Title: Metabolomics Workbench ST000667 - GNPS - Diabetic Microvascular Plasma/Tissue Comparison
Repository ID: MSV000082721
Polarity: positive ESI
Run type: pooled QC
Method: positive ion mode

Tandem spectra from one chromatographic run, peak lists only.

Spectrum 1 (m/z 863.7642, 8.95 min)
```
860.9760,1
846.7285,11
845.7178,3
828.7083,100
827.6970,3
810.7000,7
602.5494,1
602.5186,3
600.5053,4
599.5016,1
592.4930,5
591.4831,1
590.4828,2
578.5212,1
576.5007,11
575.4932,6
574.4868,45
573.4851,21
572.4724,12
571.4680,7
550.4856,7
549.4781,4
548.4698,12
547.4684,7
546.4587,6
545.4503,5
262.2238,1
261.2251,2
```

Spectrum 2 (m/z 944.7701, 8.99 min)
```
944.7695,51
927.7514,2
909.7466,2
896.9948,1
886.7191,100
884.6144,5
645.4988,1
254.0928,2
253.0892,10
195.0343,3
184.0728,6
59.0636,1
```

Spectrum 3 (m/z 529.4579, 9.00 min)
```
529.4582,100
487.4464,14
473.3969,2
417.3355,4
335.2093,1
335.1229,4
277.1765,2
259.1678,5
235.1679,10
221.1150,2
219.1734,13
217.1529,1
203.1142,2
203.1049,2
195.0322,1
189.1244,2
183.1180,4
165.0511,2
163.1094,2
161.0959,6
147.0373,5
```

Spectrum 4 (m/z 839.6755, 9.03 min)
```
822.7771,4
822.7247,25
822.6993,11
804.7086,46
792.5637,5
779.5261,4
774.5305,8
762.5026,4
654.5418,5
594.5160,3
583.4189,4
579.5155,4
578.5217,10
576.4992,17
575.4835,11
567.4904,4
566.5080,3
566.4764,4
565.4830,3
552.5053,5
552.4721,6
551.4963,3
550.4857,100
549.4847,61
548.4715,58
547.4672,26
522.4562,11
521.4545,7
```

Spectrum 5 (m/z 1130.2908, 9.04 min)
```
1130.2853,100
519.1396,2
503.1024,2
445.1167,10
429.0857,5
371.0975,13
359.0233,1
355.0677,9
341.0150,3
297.0775,1
281.0492,3
267.0013,1
223.0607,1
```

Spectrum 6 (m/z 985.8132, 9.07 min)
```
985.8083,100
968.7929,9
967.8137,2
950.7735,2
927.7559,85
926.7626,3
926.7408,2
925.6984,2
923.7029,4
922.7094,1
866.6298,1
791.6108,2
700.5342,2
589.5544,4
310.3056,2
307.2994,1
282.2796,8
195.0347,2
184.0731,5
59.0621,1
```

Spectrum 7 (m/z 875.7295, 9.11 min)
```
875.7285,100
872.9473,1
872.9133,1
872.8133,1
857.7361,1
817.6808,1
690.6395,52
690.5590,1
689.6383,4
604.5029,1
603.4972,1
425.4093,1
339.2879,1
196.0386,1
195.0350,3
185.0766,1
184.0730,7
59.0634,4
```

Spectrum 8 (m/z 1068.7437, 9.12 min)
```
1068.7491,87
1050.7982,3
1033.5990,3
992.7909,2
986.7776,1
924.7024,4
923.7249,2
922.7230,4
922.6935,3
900.7385,51
874.7633,6
874.7090,100
873.7291,2
873.6988,16
871.9088,3
701.5549,3
402.3220,2
196.0366,3
195.0373,16
184.0753,11
```

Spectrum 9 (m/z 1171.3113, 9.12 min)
```
1171.3091,100
976.7542,4
900.7647,8
59.0688,2
59.0618,1
```

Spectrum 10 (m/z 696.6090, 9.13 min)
```
696.6075,100
678.6664,2
605.5436,3
591.5308,8
577.5156,74
563.4998,1
425.3589,2
423.3454,62
411.3466,1
409.3287,6
397.3297,49
395.3123,5
383.3146,1
265.2540,2
247.2416,1
239.2373,1
```

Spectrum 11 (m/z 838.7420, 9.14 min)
```
838.7395,51
821.7190,16
803.7043,19
761.4948,1
653.5458,1
577.5151,9
575.5018,7
567.4883,1
565.4708,4
551.4977,10
550.4808,1
549.4846,100
547.4677,53
523.4661,5
521.4514,8
313.2700,1
311.2572,1
```

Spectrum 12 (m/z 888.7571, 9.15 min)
```
888.7538,100
871.7285,8
870.7451,1
853.7198,84
835.7050,5
703.6450,2
617.5047,9
616.4992,1
615.4920,15
603.5274,5
601.5118,13
599.4988,4
597.4836,9
591.4919,14
590.4815,2
589.4734,9
588.4653,1
577.5130,4
576.5101,1
575.4979,36
573.4849,9
571.4677,8
339.2838,1
313.2723,1
279.2308,1
261.2221,2
259.2032,1
184.0717,2
```

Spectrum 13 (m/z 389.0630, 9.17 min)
```
389.0626,6
371.0531,16
329.0092,2
195.0358,100
152.9885,2
134.9797,5
116.9679,34
114.9518,1
```

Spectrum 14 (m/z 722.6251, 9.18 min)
```
722.6224,100
720.3088,1
705.5963,3
617.5461,2
603.5304,71
589.5119,2
575.4885,1
549.4841,2
449.3576,1
435.3470,2
425.3589,14
423.3440,82
421.3276,17
409.3285,2
265.2524,3
263.2364,1
```

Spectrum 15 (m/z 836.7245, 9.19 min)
```
836.7213,100
819.7000,6
819.6530,1
801.6850,5
754.6136,1
651.5269,7
619.5209,1
603.5303,2
597.4840,1
591.4886,11
577.5148,18
575.4983,2
573.4825,1
571.4656,2
565.4787,22
563.4612,40
551.5164,1
551.4859,2
549.4848,26
545.4602,2
537.4467,5
524.4789,1
523.4631,6
521.4512,3
519.4549,1
519.4377,1
339.2908,1
311.2590,1
```

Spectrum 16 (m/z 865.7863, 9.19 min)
```
862.9874,1
848.7314,37
847.7374,2
830.7227,95
829.7222,2
812.7151,8
611.4566,1
604.5273,3
602.5100,4
601.5168,2
594.5142,2
592.4972,4
591.4902,4
583.2932,1
578.5173,8
577.5120,6
576.5007,100
575.4977,47
574.4858,73
573.4806,38
563.4501,1
550.4865,41
549.4808,25
548.4700,17
547.4659,10
313.2694,2
311.2513,1
263.2351,2
```

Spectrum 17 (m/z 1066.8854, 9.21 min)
```
1066.8812,100
1048.8512,1
1031.5570,1
1008.8072,1
990.8203,5
922.7202,1
902.6369,1
872.7047,40
871.7157,1
870.7036,1
564.5266,1
399.2739,1
195.0351,3
184.0724,3
59.0625,1
```

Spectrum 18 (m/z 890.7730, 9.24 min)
```
890.7713,58
873.7455,21
872.7640,1
855.7352,100
837.7209,6
619.5212,1
617.5095,4
603.5289,4
601.5139,45
599.4982,26
593.5074,2
591.4942,3
577.5128,6
575.4993,46
573.4834,42
339.2880,1
313.2742,1
263.2351,1
261.2202,1
```

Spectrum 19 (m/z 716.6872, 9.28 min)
```
716.6844,100
714.3981,1
714.3675,1
601.5114,2
600.4963,1
578.5206,2
459.3612,1
434.3269,1
433.3173,1
412.3453,1
410.3143,1
59.0634,44
```

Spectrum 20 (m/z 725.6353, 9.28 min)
```
725.6296,100
708.5756,1
665.6562,5
627.5517,6
494.4221,3
467.4059,3
299.2799,2
59.0635,15
```

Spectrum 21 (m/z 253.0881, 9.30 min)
```
253.0901,11
195.0356,100
152.9887,4
134.9787,6
116.9683,84
114.9525,4
92.9329,1
88.9374,3
59.0633,47
```

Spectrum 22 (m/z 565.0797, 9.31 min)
```
565.0764,6
371.0522,100
353.0411,4
329.0060,13
310.9957,5
294.9966,1
268.9505,3
195.0351,24
116.9683,3
```

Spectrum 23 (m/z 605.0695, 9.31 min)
```
411.0424,86
217.0168,100
```

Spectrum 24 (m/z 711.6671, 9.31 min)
```
709.3466,3
694.6154,2
694.5945,2
693.6974,2
606.5488,100
605.5464,12
592.5353,2
578.5171,75
577.5180,14
550.4825,2
440.3785,3
438.3638,49
437.3617,30
423.3482,2
412.3485,73
411.3445,55
410.3316,72
409.3291,51
384.3149,2
266.2557,3
265.2545,3
239.2361,1
```

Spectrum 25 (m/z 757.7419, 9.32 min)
```
757.7375,84
755.1801,8
739.6124,5
715.5916,6
697.5853,100
696.5745,3
675.5918,6
637.5222,5
628.5510,3
603.5262,11
463.3804,4
439.3749,8
437.3665,3
437.3513,10
398.2954,4
361.3694,2
356.2494,7
355.2489,9
338.2399,22
337.2419,28
100.1127,35
```

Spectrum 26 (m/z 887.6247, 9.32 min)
```
887.6328,61
870.7264,100
869.7236,6
852.7114,39
798.6740,8
616.4958,19
615.4949,10
614.4789,68
613.4718,29
602.5150,12
596.4652,7
595.4578,12
592.4904,6
590.4774,34
589.4785,26
588.4629,22
587.4689,12
578.5139,9
577.5161,6
576.4986,64
575.4993,36
574.4933,19
573.4836,9
572.4752,11
571.4650,5
556.4356,5
195.0354,86
116.9670,7
```

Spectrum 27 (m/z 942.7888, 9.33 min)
```
942.7868,100
925.7817,9
925.7355,3
925.6790,3
924.7744,4
907.8167,1
907.7680,46
884.7646,3
884.7345,7
856.7252,1
797.6592,1
741.5673,1
657.4882,2
627.5288,12
625.5184,7
613.4844,2
605.5369,2
601.5181,5
599.4866,2
597.4917,3
576.5109,1
575.5100,2
501.4119,1
491.3689,1
337.2745,1
196.0386,2
195.0341,3
59.0627,1
```

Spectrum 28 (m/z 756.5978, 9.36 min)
```
756.6006,100
739.6486,2
739.5353,7
738.6164,2
696.6122,8
696.5898,26
601.5024,13
397.2950,2
355.2544,8
337.2387,19
```

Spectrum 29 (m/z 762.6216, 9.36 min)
```
745.6306,17
702.5934,2
680.6129,49
629.5454,6
601.5139,47
575.4966,38
573.4822,68
547.4673,28
545.4548,10
521.4564,3
519.4374,12
517.4217,10
493.4206,5
491.4055,97
489.3880,20
467.4120,4
465.3900,100
463.3759,56
437.3584,2
435.3411,4
311.2556,2
265.2502,2
263.2362,6
237.2195,2
135.1175,2
```

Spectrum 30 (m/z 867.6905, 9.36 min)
```
867.6982,100
864.9123,1
850.7515,7
849.7507,2
832.7367,7
831.7458,1
682.5795,1
611.4547,1
604.5270,1
594.4996,1
593.4980,1
580.5357,1
578.5150,16
577.5120,7
576.5039,18
575.5016,11
552.4992,4
551.5024,3
550.4890,12
549.4819,7
548.4708,1
547.4612,1
291.1896,1
```
